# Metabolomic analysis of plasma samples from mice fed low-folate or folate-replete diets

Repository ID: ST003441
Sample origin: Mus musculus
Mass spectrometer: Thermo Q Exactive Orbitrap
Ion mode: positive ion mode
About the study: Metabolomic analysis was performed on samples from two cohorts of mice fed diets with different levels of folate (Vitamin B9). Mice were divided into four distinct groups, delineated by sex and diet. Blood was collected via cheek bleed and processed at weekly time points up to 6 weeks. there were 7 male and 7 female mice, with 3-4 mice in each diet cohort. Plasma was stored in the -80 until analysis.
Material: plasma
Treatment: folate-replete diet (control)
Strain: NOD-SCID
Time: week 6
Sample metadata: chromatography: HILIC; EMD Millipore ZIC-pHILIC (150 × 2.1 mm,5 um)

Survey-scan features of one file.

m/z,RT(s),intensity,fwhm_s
295.129,298,1.5e5,20
176.174,298,1.3e5,20
120.076,299,5.8e5,20
189.113,299,4.9e5,238
210.050,299,4.1e5,24
548.297,299,3.2e5,20
207.113,299,3.1e5,19
84.508,299,2.3e5,11
404.218,299,1.9e5,22
420.331,299,1.3e5,57
136.108,299,1.2e5,9
92.822,299,1.0e5,12
79.054,299,8.6e4,11
92.713,299,7.6e4,18
93.070,300,3.8e5,18
129.099,300,3.4e5,9
176.107,300,3.3e5,15
129.109,300,2.9e5,20
144.081,300,2.6e5,22
178.118,300,2.5e5,19
119.073,300,2.5e5,11
77.038,300,2.2e5,19
359.265,300,1.8e5,24
176.051,300,1.7e5,11
192.131,300,1.7e5,44
394.189,300,1.6e5,27
733.556,300,1.6e5,24
837.614,300,1.5e5,34
168.150,300,1.4e5,62
83.049,300,1.1e5,17
159.113,300,9.5e4,21
127.089,300,8.4e4,5
87.287,300,7.8e4,14
883.776,302,1.1e6,18
86.060,302,4.3e5,37
237.105,302,2.1e5,24
272.150,302,1.7e5,37
785.648,302,1.2e5,26
811.665,302,1.1e5,18
136.076,302,1.1e5,7
705.580,302,1.1e5,21
140.079,303,6.5e5,18
121.078,303,3.6e5,14
107.049,303,3.6e5,18
113.035,303,3.4e5,14
91.054,303,3.0e5,19
84.508,303,2.5e5,14
286.139,303,2.2e5,36
212.013,303,2.2e5,41
244.064,303,1.9e5,13
87.511,303,1.8e5,40
245.149,303,1.8e5,49
135.060,303,1.7e5,56
830.412,303,1.6e5,39
193.095,303,1.5e5,20
92.120,303,1.2e5,15
805.553,303,1.1e5,12
449.009,303,9.5e4,8
98.122,303,9.3e4,11
277.199,303,8.8e4,11
98.159,303,8.4e4,7
126.022,303,8.0e4,9
886.116,304,9.2e5,17
158.090,304,8.0e5,19
933.457,304,4.6e5,21
213.094,304,4.2e5,145
166.144,304,3.0e5,12
120.117,304,2.9e5,13
199.116,304,2.6e5,19
128.108,304,2.5e5,13
220.077,304,2.3e5,20
175.116,304,2.2e5,19
105.954,304,2.1e5,50
152.107,304,2.0e5,19
119.073,304,1.9e5,6
104.057,304,1.7e5,15
229.118,304,1.5e5,24
110.078,304,1.5e5,13
815.632,304,1.2e5,31
92.675,304,1.0e5,20
887.787,304,9.8e4,7
168.093,305,3.7e5,15
176.120,305,2.5e5,19
804.737,305,2.0e5,49
92.602,305,1.9e5,37
800.615,305,1.9e5,19
148.076,305,1.6e5,12
215.103,305,1.3e5,26
129.111,305,1.2e5,18
278.196,305,1.1e5,7
269.074,305,1.1e5,17
114.073,306,2.9e5,18
98.077,306,1.9e5,15
822.738,306,1.3e5,7
549.300,306,1.2e5,11
87.175,306,1.1e5,18
151.087,306,1.0e5,30
227.139,306,9.6e4,18
194.085,307,6.1e5,149
167.084,307,4.0e5,18
887.452,307,2.5e5,17
840.398,307,2.5e5,24
217.140,307,1.9e5,16
212.081,307,1.9e5,14
140.082,307,1.6e5,41
90.066,307,1.5e5,22
174.107,307,1.4e5,18
89.618,307,1.3e5,38
558.323,307,1.3e5,25
198.112,307,1.1e5,12
87.062,307,1.1e5,14
210.112,307,9.9e4,8
128.082,307,7.8e4,45
884.110,309,4.5e5,21
212.105,309,3.6e5,18
621.814,309,2.9e5,13
92.676,309,1.6e5,38
212.128,309,1.2e5,13
447.347,309,1.1e5,27
156.102,309,1.1e5,26
101.071,309,1.1e5,31
396.168,309,1.0e5,14
421.200,309,9.8e4,20
92.046,310,5.3e5,56
169.084,310,2.7e5,18
366.210,310,1.1e5,20
163.075,310,1.0e5,25
215.094,311,2.4e5,38
119.073,311,1.9e5,4
416.110,311,1.8e5,27
422.184,311,1.3e5,6
125.082,311,1.0e5,32
271.166,311,9.7e4,30
170.117,311,8.7e4,24
142.069,311,8.4e4,9
225.123,311,8.3e4,18
829.418,312,1.1e6,50
214.099,312,5.1e5,51
380.173,312,1.4e5,33
165.076,312,1.2e5,27
168.113,312,8.9e4,5
148.087,312,7.6e4,11
328.139,313,2.4e5,28
135.096,313,2.2e5,18
173.137,313,1.3e5,50
208.108,313,1.2e5,28
251.000,313,1.1e5,20
92.120,313,1.1e5,15
185.092,313,7.9e4,7
226.180,315,1.1e5,25
180.102,315,1.0e5,19
207.057,315,8.8e4,23
189.073,316,3.6e5,15
841.400,316,2.1e5,15
804.403,316,1.9e5,51
242.125,316,1.8e5,21
622.065,316,1.6e5,17
143.082,316,9.5e4,32
290.269,317,2.0e5,141
212.174,317,1.7e5,39
139.098,317,1.1e5,23
206.140,317,9.0e4,24
227.139,317,7.8e4,28
212.087,318,4.3e5,61
861.093,318,2.1e5,11
156.065,318,1.2e5,20
154.086,318,8.4e4,19
141.066,319,6.8e5,21
840.732,319,4.1e5,21
210.114,319,1.8e5,7
255.134,319,1.4e5,17
848.060,319,1.3e5,14
548.810,319,9.9e4,12
113.048,319,8.2e4,10
123.040,319,7.9e4,15
137.096,319,7.5e4,21
804.069,321,2.1e5,10
314.088,321,1.9e5,8
92.676,321,1.9e5,17
312.128,321,1.8e5,11
226.107,321,1.0e5,36
235.135,321,9.0e4,7
178.086,321,8.9e4,24
823.074,321,8.7e4,20
250.988,321,8.0e4,12
183.102,321,7.8e4,8
91.971,322,5.7e5,55
573.314,322,5.3e5,42
842.401,322,4.8e5,14
829.752,322,4.6e5,28
621.062,322,4.0e5,11
92.083,322,2.8e5,56
439.185,322,2.5e5,23
84.508,322,2.0e5,10
861.427,322,1.9e5,12
92.602,322,1.9e5,21
92.822,322,1.3e5,21
313.091,322,1.3e5,7
193.088,322,1.3e5,8
208.154,322,1.2e5,41
